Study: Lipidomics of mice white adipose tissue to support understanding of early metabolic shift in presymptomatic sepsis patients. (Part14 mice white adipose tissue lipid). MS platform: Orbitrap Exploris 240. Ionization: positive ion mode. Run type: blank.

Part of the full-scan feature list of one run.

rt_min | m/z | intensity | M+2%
0.82 | 595.371 | 6.3e4 | -
0.83 | 302.269 | 7.8e4 | -
0.83 | 307.950 | 7.3e4 | -
0.84 | 316.265 | 2.3e5 | -
0.84 | 426.342 | 2.1e5 | -
0.84 | 242.248 | 9.9e4 | -
0.84 | 316.284 | 9.6e4 | -
0.84 | 375.322 | 8.4e4 | -
0.84 | 279.232 | 5.9e4 | -
0.84 | 214.253 | 4.7e4 | -
0.85 | 311.222 | 6.8e4 | -
0.85 | 270.206 | 5.9e4 | -
0.85 | 326.269 | 5.5e4 | -
0.87 | 332.279 | 5.0e4 | -
0.89 | 344.875 | 5.3e4 | -
0.89 | 485.387 | 5.1e4 | -
0.90 | 412.863 | 7.2e4 | -
0.90 | 277.216 | 6.7e4 | -
0.90 | 221.117 | 5.4e4 | -
0.92 | 478.322 | 9.8e4 | -
0.94 | 381.254 | 1.2e5 | -
0.94 | 542.427 | 6.2e4 | -
0.94 | 241.216 | 4.9e4 | -
0.95 | 447.100 | 9.8e4 | 34
0.95 | 297.242 | 8.6e4 | -
0.95 | 487.092 | 5.0e4 | -
0.96 | 335.125 | 7.0e4 | -
0.96 | 313.143 | 6.6e4 | -
0.96 | 351.099 | 5.5e4 | -
0.96 | 358.201 | 5.0e4 | -
0.97 | 347.212 | 5.8e4 | -
0.98 | 429.089 | 9.1e4 | -
0.98 | 510.168 | 6.0e4 | -
1.00 | 301.249 | 1.3e5 | -
1.00 | 434.311 | 5.0e4 | -
1.01 | 302.269 | 7.1e4 | -
1.02 | 301.140 | 8.5e4 | -
1.02 | 279.159 | 5.2e4 | -
1.04 | 253.180 | 1.6e5 | -
1.05 | 271.227 | 5.7e4 | -
1.07 | 299.078 | 2.1e5 | -
1.07 | 663.454 | 1.7e5 | -
1.07 | 224.062 | 1.5e5 | -
1.07 | 355.070 | 1.4e5 | -
1.07 | 300.062 | 1.3e5 | -
1.07 | 680.480 | 1.0e5 | -
1.07 | 460.270 | 8.9e4 | -
1.07 | 301.058 | 8.3e4 | -
1.07 | 325.228 | 5.8e4 | -
1.07 | 227.022 | 5.5e4 | -
1.07 | 400.306 | 5.0e4 | -
1.07 | 248.059 | 4.7e4 | -
1.08 | 225.043 | 1.8e5 | -
1.08 | 225.060 | 1.0e5 | -
1.11 | 316.321 | 1.1e5 | -
1.12 | 469.799 | 1.5e5 | -
1.12 | 460.271 | 8.3e4 | -
1.15 | 300.290 | 1.0e5 | -
1.16 | 482.324 | 1.0e5 | -
1.18 | 286.274 | 4.9e4 | -
1.20 | 539.128 | 5.5e4 | 38
1.21 | 332.316 | 8.2e4 | -
1.23 | 584.187 | 8.9e4 | -
1.23 | 326.378 | 5.6e4 | -
1.24 | 521.118 | 1.2e5 | -
1.24 | 522.119 | 7.1e4 | -
1.25 | 556.155 | 9.3e4 | 29
1.29 | 284.331 | 1.7e5 | -
1.29 | 297.242 | 1.1e5 | -
1.29 | 272.258 | 9.6e4 | -
1.29 | 314.269 | 5.4e4 | -
1.30 | 652.416 | 9.5e4 | -
1.30 | 632.154 | 6.1e4 | 43
1.30 | 330.337 | 5.1e4 | -
1.32 | 207.174 | 1.1e5 | -
1.32 | 299.258 | 9.7e4 | -
1.32 | 341.305 | 5.4e4 | -
1.32 | 295.227 | 4.9e4 | -
1.33 | 329.280 | 6.4e4 | -
1.33 | 298.347 | 5.0e4 | -
1.34 | 580.361 | 1.0e5 | -
1.35 | 496.340 | 1.1e5 | -
1.38 | 251.047 | 1.1e5 | -
1.38 | 436.261 | 5.1e4 | -
1.41 | 232.928 | 1.4e5 | -
1.41 | 613.351 | 7.0e4 | -
1.41 | 594.376 | 5.7e4 | -
1.42 | 522.204 | 2.3e5 | 28
1.42 | 299.078 | 2.1e5 | -
1.42 | 551.381 | 1.6e5 | -
1.42 | 224.062 | 1.6e5 | -
1.42 | 560.431 | 5.3e4 | -
1.42 | 601.876 | 5.0e4 | -
1.43 | 355.070 | 2.3e5 | -
1.43 | 281.051 | 1.8e5 | -
1.43 | 225.043 | 1.7e5 | -
1.43 | 604.363 | 1.5e5 | -
1.43 | 225.061 | 1.4e5 | -
1.43 | 300.061 | 1.3e5 | -
1.43 | 372.347 | 9.1e4 | -
1.43 | 301.058 | 8.5e4 | -
1.43 | 429.089 | 7.0e4 | -
1.43 | 548.301 | 5.9e4 | -
1.43 | 531.274 | 5.9e4 | -
1.43 | 494.173 | 5.7e4 | -
1.43 | 615.487 | 5.3e4 | -
1.43 | 639.399 | 5.2e4 | -
1.43 | 228.196 | 5.2e4 | -
1.43 | 227.022 | 4.9e4 | -
1.44 | 469.393 | 6.5e4 | -
1.44 | 665.499 | 5.0e4 | -
1.45 | 379.014 | 2.0e5 | -
1.45 | 242.284 | 1.2e5 | -
1.45 | 271.917 | 1.2e5 | -
1.45 | 730.534 | 1.0e5 | -
1.45 | 681.488 | 1.0e5 | -
1.45 | 690.500 | 8.7e4 | -
1.45 | 723.541 | 8.6e4 | -
1.45 | 230.890 | 8.5e4 | -
1.45 | 248.900 | 7.3e4 | -
1.45 | 898.168 | 6.6e4 | -
1.45 | 617.466 | 6.3e4 | -
1.45 | 550.447 | 6.0e4 | -
1.45 | 753.064 | 5.9e4 | -
1.45 | 782.085 | 5.5e4 | -
1.45 | 868.646 | 5.3e4 | -
1.45 | 848.630 | 5.2e4 | -
1.45 | 997.608 | 5.0e4 | -
1.45 | 1068.648 | 4.9e4 | -
1.46 | 549.150 | 7.4e4 | -
1.48 | 428.374 | 1.3e5 | -
1.52 | 363.311 | 8.4e4 | -
1.56 | 214.918 | 2.3e5 | -
1.56 | 319.284 | 8.3e4 | -
1.56 | 298.877 | 6.8e4 | -
1.56 | 301.147 | 6.0e4 | -
1.56 | 535.836 | 5.6e4 | -
1.56 | 579.362 | 5.0e4 | -
1.57 | 724.410 | 1.8e5 | -
1.57 | 668.347 | 1.8e5 | -
1.57 | 595.137 | 9.4e4 | -
1.57 | 695.358 | 9.3e4 | -
1.57 | 543.842 | 7.8e4 | -
1.57 | 596.138 | 6.6e4 | -
1.57 | 705.293 | 5.5e4 | -
1.57 | 477.802 | 5.4e4 | -
1.57 | 595.873 | 5.4e4 | -
1.57 | 631.894 | 5.3e4 | -
1.57 | 453.397 | 5.2e4 | -
1.58 | 819.460 | 1.1e5 | -
1.58 | 653.408 | 7.2e4 | -
1.58 | 683.426 | 5.0e4 | -
1.58 | 287.149 | 5.0e4 | -
1.58 | 441.362 | 4.7e4 | -
1.59 | 597.136 | 5.3e4 | -
1.59 | 811.106 | 4.9e4 | -
1.60 | 286.274 | 7.9e4 | -
1.60 | 587.868 | 6.8e4 | -
1.60 | 761.356 | 6.0e4 | -
1.65 | 613.147 | 5.1e4 | -
1.66 | 220.183 | 1.0e5 | -
1.66 | 205.159 | 6.2e4 | -
1.74 | 630.173 | 1.1e5 | 45
1.74 | 650.439 | 7.9e4 | -
1.78 | 407.256 | 5.0e4 | -
1.79 | 498.356 | 6.4e4 | -
1.84 | 706.172 | 7.6e4 | 53
1.89 | 357.311 | 1.3e5 | -
1.92 | 524.372 | 5.7e4 | -
2.01 | 520.139 | 2.2e5 | -
2.01 | 298.347 | 2.0e5 | -
2.01 | 596.223 | 1.9e5 | 34
2.01 | 559.132 | 1.3e5 | 34
2.01 | 568.192 | 6.8e4 | -
2.01 | 315.093 | 5.1e4 | -
2.02 | 575.105 | 1.8e5 | 45
2.02 | 521.137 | 1.2e5 | -
2.02 | 255.944 | 1.0e5 | -
2.02 | 400.379 | 8.3e4 | -
2.02 | 375.096 | 5.5e4 | -
2.03 | 299.062 | 8.2e4 | -
2.03 | 225.043 | 4.8e4 | -
2.05 | 623.169 | 4.7e4 | -
2.18 | 415.237 | 4.9e4 | -
2.23 | 459.416 | 5.9e4 | -
2.24 | 355.070 | 1.3e5 | 21
2.24 | 710.431 | 8.9e4 | -
2.24 | 654.369 | 4.7e4 | -
2.37 | 704.191 | 1.4e5 | 50
2.39 | 654.332 | 1.4e5 | -
2.40 | 710.395 | 1.2e5 | -
2.40 | 682.363 | 7.8e4 | -
2.45 | 431.384 | 4.9e4 | -
2.46 | 228.196 | 6.1e4 | -
2.46 | 459.416 | 5.7e4 | -
2.52 | 704.191 | 8.8e4 | 53
2.61 | 469.081 | 6.7e4 | -
2.61 | 447.100 | 5.3e4 | -
2.63 | 520.363 | 8.3e4 | -
2.63 | 576.426 | 6.5e4 | -
2.64 | 548.394 | 4.9e4 | -
2.66 | 780.191 | 5.6e4 | -
2.84 | 736.542 | 8.7e4 | -
2.93 | 593.158 | 1.8e5 | 36
2.93 | 688.161 | 7.0e4 | -
2.94 | 445.120 | 2.3e5 | 29
2.94 | 649.124 | 1.3e5 | 40
2.94 | 670.242 | 1.2e5 | 53
2.94 | 355.070 | 9.7e4 | -
2.94 | 224.062 | 7.5e4 | -
2.94 | 389.112 | 6.0e4 | -
2.94 | 225.060 | 5.9e4 | -
2.94 | 447.283 | 5.1e4 | -
2.94 | 705.519 | 4.9e4 | -
3.01 | 732.225 | 6.3e4 | 55
3.13 | 477.301 | 5.6e4 | -
3.16 | 487.447 | 5.2e4 | -
3.17 | 443.268 | 8.8e4 | -
3.17 | 798.700 | 5.0e4 | -
3.18 | 790.590 | 4.8e4 | -
3.20 | 811.106 | 6.3e4 | -
3.20 | 529.332 | 4.9e4 | -
3.22 | 1040.631 | 5.7e4 | -
3.23 | 996.605 | 6.3e4 | -
3.26 | 391.284 | 7.9e4 | -
3.26 | 413.266 | 7.0e4 | -
3.27 | 464.374 | 9.1e4 | -
3.27 | 681.495 | 7.1e4 | -
3.27 | 557.446 | 5.1e4 | -
3.28 | 549.403 | 8.0e4 | -
3.28 | 865.529 | 5.6e4 | -
3.29 | 778.211 | 2.2e5 | 58
3.29 | 694.522 | 7.4e4 | -
3.29 | 781.584 | 6.9e4 | -
3.30 | 665.500 | 5.5e4 | -
3.30 | 313.321 | 5.2e4 | -
3.31 | 549.918 | 6.0e4 | -
3.32 | 725.522 | 5.8e4 | -
3.32 | 505.390 | 5.3e4 | -
3.32 | 406.121 | 4.8e4 | -
3.33 | 624.138 | 7.9e4 | -
3.35 | 701.527 | 1.2e5 | -
3.36 | 585.443 | 4.8e4 | -
3.37 | 1006.719 | 6.9e4 | -
3.37 | 666.001 | 5.0e4 | -
3.38 | 225.043 | 6.7e4 | -
3.38 | 598.112 | 6.6e4 | -
3.38 | 593.944 | 5.7e4 | -
3.39 | 559.074 | 1.5e5 | 35
3.39 | 281.051 | 1.1e5 | -
3.39 | 300.061 | 7.9e4 | -
3.39 | 543.100 | 7.5e4 | -
3.39 | 898.169 | 6.5e4 | -
3.39 | 503.108 | 5.5e4 | -
3.39 | 746.563 | 5.2e4 | -
3.40 | 778.211 | 1.2e5 | 52
3.40 | 659.482 | 7.6e4 | -
3.40 | 682.516 | 6.2e4 | -
3.40 | 604.456 | 5.8e4 | -
3.40 | 927.691 | 4.8e4 | -
3.40 | 681.997 | 4.8e4 | -
3.41 | 723.542 | 6.5e4 | -
3.41 | 518.369 | 5.5e4 | -
3.41 | 695.023 | 5.1e4 | -
3.42 | 593.443 | 9.0e4 | -
3.42 | 752.563 | 7.6e4 | -
3.42 | 782.085 | 6.3e4 | -
3.43 | 703.507 | 6.8e4 | -
3.43 | 868.647 | 6.6e4 | -
3.43 | 527.404 | 6.5e4 | -
3.44 | 478.178 | 8.7e4 | -
3.44 | 636.479 | 4.9e4 | -
3.46 | 615.455 | 7.9e4 | -
3.46 | 340.394 | 5.2e4 | -
3.47 | 643.485 | 8.4e4 | -
3.47 | 701.193 | 8.3e4 | -
3.47 | 927.190 | 8.1e4 | -
3.47 | 566.176 | 7.9e4 | -
3.47 | 662.833 | 7.7e4 | -
3.47 | 571.461 | 6.2e4 | -
3.47 | 710.394 | 5.6e4 | -
3.48 | 676.302 | 4.9e4 | -
3.50 | 674.288 | 1.4e5 | -
3.50 | 747.377 | 1.1e5 | -
3.52 | 854.209 | 8.0e4 | 69
3.53 | 839.626 | 7.1e4 | -
3.53 | 1072.295 | 6.1e4 | -
3.55 | 810.605 | 6.7e4 | -
3.55 | 672.526 | 5.8e4 | -
3.56 | 574.433 | 7.5e4 | -
3.56 | 592.420 | 5.9e4 | -
3.56 | 585.109 | 4.8e4 | -
3.58 | 840.128 | 7.0e4 | -
3.58 | 869.648 | 5.4e4 | -
3.59 | 566.176 | 9.7e4 | -
3.59 | 391.342 | 4.7e4 | -
3.60 | 623.804 | 5.8e4 | -
3.62 | 510.400 | 5.4e4 | -
3.65 | 720.874 | 1.4e5 | -
3.65 | 1014.754 | 4.9e4 | -
3.67 | 312.326 | 1.1e5 | -
3.69 | 762.180 | 9.0e4 | 65
3.70 | 1101.316 | 7.0e4 | -
3.71 | 637.468 | 7.2e4 | -
3.72 | 549.149 | 5.6e4 | -
3.74 | 615.958 | 6.1e4 | -
3.74 | 1101.817 | 5.3e4 | -
3.74 | 1129.835 | 5.1e4 | -
3.74 | 682.849 | 4.7e4 | -
3.75 | 571.429 | 1.1e5 | -
3.75 | 721.209 | 8.6e4 | -
3.75 | 995.233 | 7.9e4 | -
3.75 | 984.730 | 7.7e4 | -
3.75 | 604.791 | 6.5e4 | -
3.75 | 1071.793 | 5.5e4 | -
3.75 | 447.118 | 5.3e4 | -
3.75 | 1007.723 | 4.9e4 | -
3.75 | 730.532 | 4.8e4 | -
3.76 | 758.276 | 1.8e5 | 45
3.76 | 744.263 | 1.6e5 | 46
3.76 | 667.177 | 1.5e5 | 55
3.76 | 723.143 | 1.4e5 | 64
3.76 | 740.222 | 1.3e5 | -
3.76 | 720.540 | 1.3e5 | -
3.76 | 533.280 | 1.2e5 | -
3.76 | 685.186 | 9.8e4 | -
3.76 | 681.846 | 9.2e4 | -
3.76 | 549.417 | 8.5e4 | -
3.76 | 662.498 | 8.2e4 | -
3.76 | 926.688 | 8.0e4 | -
3.76 | 707.170 | 6.7e4 | -
3.76 | 637.971 | 6.7e4 | -
3.76 | 529.332 | 6.4e4 | -
3.77 | 759.233 | 1.1e5 | -
3.77 | 643.151 | 1.0e5 | -
3.77 | 659.983 | 8.3e4 | -
3.77 | 740.890 | 8.3e4 | -
3.77 | 686.187 | 8.2e4 | -
3.77 | 992.742 | 7.3e4 | -
3.77 | 1013.751 | 7.0e4 | -
3.77 | 663.166 | 6.3e4 | -
3.77 | 643.820 | 5.6e4 | -
3.77 | 734.529 | 5.4e4 | -
3.77 | 315.093 | 4.8e4 | -
3.77 | 687.507 | 4.7e4 | -
3.78 | 1042.772 | 6.3e4 | -
3.78 | 955.710 | 6.1e4 | -
3.79 | 778.584 | 1.2e5 | -
3.79 | 806.243 | 7.7e4 | 56
3.79 | 897.667 | 6.6e4 | -
3.80 | 341.353 | 8.9e4 | -
3.81 | 739.887 | 1.1e5 | -
3.88 | 612.162 | 1.0e5 | 38
3.88 | 701.862 | 7.6e4 | -
4.02 | 441.297 | 5.6e4 | -
4.09 | 492.405 | 9.1e4 | -
4.10 | 852.230 | 1.2e5 | 82
4.10 | 419.316 | 9.0e4 | -
4.10 | 398.399 | 5.7e4 | -
4.14 | 549.150 | 1.8e5 | 32
4.15 | 566.176 | 2.2e5 | -
4.15 | 327.093 | 5.2e4 | -
4.17 | 519.139 | 1.1e5 | 37
4.23 | 568.175 | 8.1e4 | -
4.27 | 852.230 | 5.9e4 | -
4.27 | 853.231 | 5.8e4 | -
4.27 | 854.230 | 5.0e4 | -
4.33 | 674.129 | 4.8e4 | -
4.34 | 617.466 | 6.2e4 | -
4.34 | 744.225 | 5.5e4 | -
4.36 | 798.263 | 1.3e5 | -
4.36 | 281.051 | 7.0e4 | -
4.37 | 299.062 | 2.2e5 | 15
4.37 | 355.070 | 9.4e4 | -
4.37 | 654.210 | 5.3e4 | -
4.40 | 779.251 | 8.7e4 | -
4.41 | 837.627 | 6.5e4 | -
4.43 | 672.130 | 9.6e4 | -
4.43 | 633.093 | 6.2e4 | -
4.43 | 1159.357 | 4.8e4 | -
4.44 | 817.609 | 1.3e5 | -
4.44 | 617.160 | 7.2e4 | -
4.44 | 779.586 | 5.8e4 | -
4.45 | 566.176 | 2.3e5 | 35
4.45 | 549.150 | 2.1e5 | 26
4.45 | 631.976 | 5.2e4 | -
4.46 | 778.916 | 1.2e5 | -
4.46 | 797.929 | 8.5e4 | -
4.48 | 552.197 | 1.3e5 | 36
4.48 | 817.276 | 8.6e4 | -
4.53 | 843.601 | 7.4e4 | -
4.53 | 857.614 | 5.2e4 | -
4.54 | 829.584 | 1.9e5 | -
4.57 | 817.945 | 1.0e5 | -
4.64 | 603.453 | 5.3e4 | -
4.65 | 836.199 | 8.1e4 | 63
4.65 | 855.971 | 7.6e4 | -
4.75 | 856.305 | 1.3e5 | -
4.76 | 836.958 | 1.1e5 | -
4.76 | 875.987 | 8.8e4 | -
